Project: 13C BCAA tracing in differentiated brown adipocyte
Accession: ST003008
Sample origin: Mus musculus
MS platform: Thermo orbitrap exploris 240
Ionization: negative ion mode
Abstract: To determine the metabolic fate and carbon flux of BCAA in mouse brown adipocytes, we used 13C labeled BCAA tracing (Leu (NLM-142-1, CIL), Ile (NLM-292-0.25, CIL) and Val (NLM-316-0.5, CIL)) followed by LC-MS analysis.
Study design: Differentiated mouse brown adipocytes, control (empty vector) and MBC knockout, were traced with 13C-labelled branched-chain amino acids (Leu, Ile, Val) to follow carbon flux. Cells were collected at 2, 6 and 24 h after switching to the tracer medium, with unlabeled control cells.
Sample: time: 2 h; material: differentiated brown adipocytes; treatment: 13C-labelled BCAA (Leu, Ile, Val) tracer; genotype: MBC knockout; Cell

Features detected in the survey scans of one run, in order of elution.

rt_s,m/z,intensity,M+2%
501,193.0242,1.1e5,-
502,400.9555,7.0e4,-
502,202.0730,6.6e4,-
503,195.9058,6.1e5,-
503,521.9835,1.6e5,-
503,134.0472,1.1e5,-
504,236.9880,2.5e5,-
504,121.0885,2.5e5,-
504,313.9240,2.0e5,-
504,742.0685,7.0e4,-
505,154.9751,8.8e5,-
505,611.1449,8.7e5,-
505,242.0800,6.9e5,-
505,161.0455,2.6e5,-
505,168.0431,2.4e5,-
505,633.1270,1.8e5,-
505,667.0648,1.1e5,-
505,324.0832,6.2e4,-
505,482.9613,6.4e5,-
505,372.9605,4.1e5,-
505,520.9995,3.4e5,-
505,502.9889,2.4e5,-
505,305.0689,2.2e5,-
505,194.0298,2.1e5,-
505,207.0421,1.9e5,-
505,503.9729,1.8e5,-
505,314.9655,1.8e5,-
505,504.9434,1.0e5,-
505,542.9814,9.4e4,-
505,602.9902,9.1e4,-
505,143.9156,7.4e4,-
505,455.9961,7.1e4,-
505,394.9424,6.9e4,-
505,402.9943,6.3e4,-
506,96.9601,4.3e5,-
506,294.9935,3.1e5,12
506,372.9704,2.2e5,16
506,373.9445,1.2e5,-
506,270.9255,1.1e5,-
506,293.9972,8.2e4,-
506,174.9374,7.3e4,-
506,274.8725,6.5e4,-
507,298.9130,4.3e5,-
507,88.9880,3.9e5,-
507,316.9235,2.3e5,-
507,196.8949,1.5e5,-
507,518.9838,1.3e5,-
507,372.9127,9.4e4,-
507,371.9740,6.1e4,-
508,195.9058,7.9e5,-
508,262.9533,8.0e4,-
508,495.9566,6.8e4,-
509,481.9772,1.3e5,-
509,497.9722,1.0e5,-
509,479.9616,8.0e4,-
510,174.9469,4.2e5,-
510,273.8832,2.5e5,-
510,234.9138,1.5e5,-
510,312.8912,1.0e5,-
510,323.9893,9.9e4,-
510,346.9335,8.8e4,-
510,537.9786,6.3e4,-
511,310.9300,5.9e5,-
511,314.9080,5.2e5,-
511,252.9243,3.9e5,-
511,388.9067,2.6e5,12
511,338.9883,1.6e5,-
511,330.9018,1.5e5,-
511,336.8775,1.3e5,-
511,176.9359,1.3e5,-
511,336.8900,1.2e5,-
511,348.9115,8.3e4,-
511,322.9577,7.5e4,-
511,353.9993,6.6e4,-
512,274.8802,9.9e4,-
512,273.8907,7.2e4,-
512,535.9628,6.2e4,-
514,195.9058,9.0e5,-
514,192.9114,2.7e5,-
515,270.0031,8.4e4,-
515,270.8889,6.8e4,-
516,173.9574,2.5e5,-
518,196.9028,1.3e5,-
519,338.8922,6.3e4,-
519,208.9346,5.6e5,-
520,201.0255,6.8e5,-
522,179.0381,1.7e5,-
523,255.1076,8.1e5,-
523,154.0622,2.8e5,-
523,337.1108,2.3e5,-
523,369.1976,1.6e5,-
523,347.2156,9.9e4,-
523,271.0815,9.9e4,-
523,293.0634,9.6e4,-
523,131.0827,9.2e4,-
523,315.1163,7.4e4,-
523,451.2009,6.8e4,-
523,397.1188,6.1e4,-
524,154.9474,6.0e5,-
524,419.1134,7.1e4,-
527,202.0826,1.2e5,-
528,145.0983,9.2e5,-
528,112.9856,8.2e5,-
528,319.0636,7.2e5,6
528,278.0006,5.5e5,8
528,196.9943,4.6e5,-
528,179.0381,2.1e5,-
528,309.1047,1.2e5,-
528,287.1100,1.1e5,-
528,146.9660,9.1e4,-
528,320.0477,6.5e4,-
528,397.0405,6.4e4,-
529,355.9774,1.3e5,13
529,279.0003,6.2e4,-
529,369.1126,6.1e4,-
532,136.1075,2.1e5,-
535,304.1880,8.0e4,-
536,196.9943,4.3e5,-
536,323.1462,6.3e4,-
537,201.0255,8.4e5,-
537,101.0244,2.8e5,-
538,116.9286,6.7e5,-
540,247.9900,1.8e5,-
541,203.0231,1.4e5,-
542,195.9058,6.3e5,-
542,202.0264,1.3e5,-
542,192.9553,6.9e4,-
543,246.9812,9.6e4,-
543,325.9675,7.6e4,-
544,117.9287,8.0e4,-
548,305.0233,1.1e5,-
549,179.0381,2.2e5,-
550,75.0087,2.2e5,-
550,295.9205,9.7e4,-
550,184.0285,8.5e4,-
554,94.9806,2.3e5,-
554,447.0346,6.9e4,-
556,365.0312,1.4e5,-
557,154.9474,7.0e5,-
557,94.9806,2.3e5,-
557,191.0198,2.2e5,-
560,196.9943,4.5e5,-
561,116.9286,5.8e5,-
563,75.0087,2.1e5,-
565,119.0350,4.3e5,-
565,174.9550,3.7e5,-
568,236.9531,4.0e5,-
569,94.9806,2.5e5,-
570,154.9474,7.9e5,-
571,192.9114,2.2e5,-
571,350.8600,2.0e5,-
571,174.9621,1.1e5,-
572,129.0558,7.0e4,-
573,195.9058,6.8e5,-
573,244.9611,8.9e4,-
573,202.0730,7.0e4,-
575,179.0381,2.4e5,-
575,234.9759,1.0e5,-
575,112.9856,8.8e5,-
575,196.9943,5.0e5,-
575,381.0093,7.8e4,-
576,166.9837,3.9e5,-
576,292.9460,2.0e5,-
576,233.9243,1.8e5,-
577,174.9547,4.4e5,-
577,179.0381,2.3e5,-
577,233.9787,1.3e5,-
577,151.0635,6.1e4,-
578,314.9308,2.8e5,-
579,154.9474,7.8e5,-
579,283.0287,3.0e5,-
581,112.9856,8.9e5,-
581,234.9215,1.1e5,-
582,133.0143,5.0e5,-
582,263.0126,7.4e4,-
583,119.0350,4.1e5,-
584,173.9575,6.6e5,-
584,156.9442,6.7e4,-
585,202.0731,6.5e4,-
586,391.9079,2.7e5,-
586,75.0087,2.2e5,-
586,683.2678,7.5e4,-
588,112.9856,8.7e5,-
588,154.9474,8.1e5,-
588,201.0255,7.6e5,-
588,119.0350,4.4e5,-
588,217.0030,5.1e5,-
588,166.9837,3.8e5,-
588,293.1760,1.6e5,-
588,174.9924,9.7e4,-
589,299.0064,1.6e5,-
590,304.9280,8.1e4,-
590,257.0156,6.5e4,-
591,174.9547,4.5e5,-
591,315.9280,1.8e5,-
591,123.9021,1.0e5,-
591,392.9073,7.1e4,-
592,281.1508,6.8e4,-
592,136.0404,6.2e4,-
593,223.0200,2.2e5,-
593,155.9469,9.3e4,-
593,171.1027,8.8e4,-
593,227.0049,2.5e5,-
593,126.9051,1.8e5,-
593,237.9502,1.6e5,-
593,256.9613,8.5e4,-
593,312.8991,8.3e4,-
594,112.9856,9.0e5,-
594,154.9474,8.0e5,-
594,196.9943,5.1e5,-
594,288.9091,1.8e5,-
594,114.9363,9.0e4,-
594,287.9117,7.2e4,-
595,286.9121,4.6e5,-
595,119.0350,4.4e5,-
595,292.8916,2.1e5,-
595,78.9188,1.1e5,-
595,311.9017,1.1e5,-
595,80.9168,1.0e5,-
595,364.8888,9.4e4,-
596,310.9022,5.6e5,-
596,250.9816,1.3e5,-
596,336.9644,9.7e4,-
596,330.8616,8.8e4,97
597,235.1816,2.7e5,-
597,252.8842,2.2e5,-
597,254.8820,2.2e5,-
597,209.9342,1.7e5,-
597,370.8683,1.0e5,23
597,334.9387,6.4e4,-
597,210.9316,6.2e5,-
598,191.0198,3.7e5,-
599,179.0381,2.9e5,-
599,254.9611,2.5e5,-
599,96.9601,8.0e4,-
599,472.9516,6.7e4,-
600,394.9740,2.3e5,43
600,88.9880,1.4e5,-
600,184.9379,1.3e5,-
600,415.8751,6.9e4,-
601,474.8425,2.3e5,22
601,162.9559,1.7e5,-
601,252.9243,1.6e5,-
601,500.9046,6.9e4,-
601,164.9514,6.4e4,-
602,396.8647,1.5e5,17
602,161.0455,1.5e5,-
602,414.8755,2.5e5,-
603,348.9342,1.1e5,-
603,234.9138,7.2e4,-
604,340.9236,2.0e5,-
605,181.0094,1.1e5,-
605,360.9343,1.1e5,15
606,179.0381,2.7e5,-
609,335.9023,2.7e5,-
610,418.9012,2.2e5,-
613,439.8756,6.6e4,-
614,275.9354,1.7e5,-
615,94.9806,9.2e5,-
617,257.9248,8.5e4,-
617,417.9047,7.3e4,-
617,276.9317,6.4e5,-
618,380.9049,2.3e5,-
618,440.8720,1.3e5,16
619,258.9211,3.3e5,-
620,278.9284,6.7e4,-
621,277.9314,1.2e5,-
621,404.9414,8.5e4,-
621,381.9047,6.3e4,-
622,146.9660,4.8e5,-
623,241.0013,1.2e5,-
623,379.9086,1.3e5,-
624,343.8981,1.2e5,-
626,212.0751,7.8e4,-
627,146.9660,7.4e5,-
627,341.9236,9.2e4,-
628,96.9774,2.4e5,-
628,198.9543,1.4e5,-
628,382.9375,7.6e4,-
628,381.9739,7.0e4,-
628,339.9268,9.1e5,-
628,303.9971,3.5e5,7
628,356.9410,2.8e5,-
628,338.9304,2.3e5,-
628,383.9338,1.8e5,17
628,279.9606,1.4e5,-
628,303.0007,9.6e4,-
628,461.9115,7.1e4,-
628,407.9703,6.4e4,-
628,261.9500,6.1e4,-
629,91.0401,7.5e5,-
629,330.9191,1.7e5,-
629,316.8902,6.3e4,-
630,332.9161,6.9e4,-
631,300.9681,4.1e5,-
631,156.9985,1.1e5,-
631,299.9718,1.0e5,-
631,301.9676,6.7e4,-
631,259.9208,6.2e4,-
632,91.0401,8.3e5,-
632,71.0139,9.2e4,-
632,156.0013,1.6e5,-
632,222.9907,7.5e4,-
632,257.0156,6.5e4,-
633,89.0244,7.0e5,-
633,179.0381,3.7e5,-
637,179.0381,3.4e5,-
639,137.9406,8.2e5,-
641,121.0295,3.5e5,-
641,179.0381,3.1e5,-
641,96.9698,4.6e5,-
642,94.0047,2.0e5,-
643,98.9668,1.8e5,-
644,179.9890,6.4e5,-
645,96.9698,4.6e5,-
645,156.9985,1.1e5,-
646,85.0295,2.6e5,-
649,96.9774,5.7e5,-
650,202.0727,6.7e4,-
651,95.9802,7.5e5,-
652,94.9785,1.2e5,-
654,154.9474,6.4e5,-
655,95.9802,7.8e5,-
655,176.9836,1.3e5,-
655,172.9610,9.5e4,-
659,179.9889,5.8e5,-
663,151.0612,4.1e5,-
666,95.9802,8.4e5,-
666,151.0612,4.0e5,-
667,96.9774,5.4e5,-
669,159.0095,2.4e5,-
672,89.0244,6.9e5,-
673,137.9406,4.8e5,-
674,159.0095,2.3e5,-
674,156.9985,1.3e5,-
675,156.0014,2.2e5,-
678,73.0295,4.7e5,-
679,179.0381,4.3e5,-
681,146.9660,8.9e5,-
681,73.0295,5.0e5,-
683,179.0381,4.4e5,-
683,182.9886,3.0e5,-
683,202.0728,6.1e4,-
685,73.0295,5.2e5,-
686,89.0244,6.8e5,-
687,146.9660,8.9e5,-
687,156.0014,2.1e5,-
689,137.9406,4.5e5,-
689,159.0094,2.2e5,-
691,156.9985,1.5e5,-
692,179.9889,7.1e5,-
692,73.0295,5.6e5,-
692,141.0170,2.1e5,-
692,94.0047,2.3e5,-
692,156.0014,2.1e5,-
694,95.9802,6.4e5,-
696,117.9287,2.3e5,-
696,159.0095,2.3e5,-
697,96.9774,4.0e5,-
698,89.0244,6.9e5,-
701,162.9399,2.0e5,-
701,73.0295,7.5e5,-
701,96.9774,3.6e5,-
702,179.0381,3.8e5,-
704,95.9802,5.6e5,-
705,141.0170,2.5e5,-
706,156.9985,1.4e5,-
706,89.0244,6.8e5,-
707,159.0095,2.0e5,-
709,176.9837,2.2e5,-
709,135.0452,1.4e5,-
713,156.9985,1.3e5,-
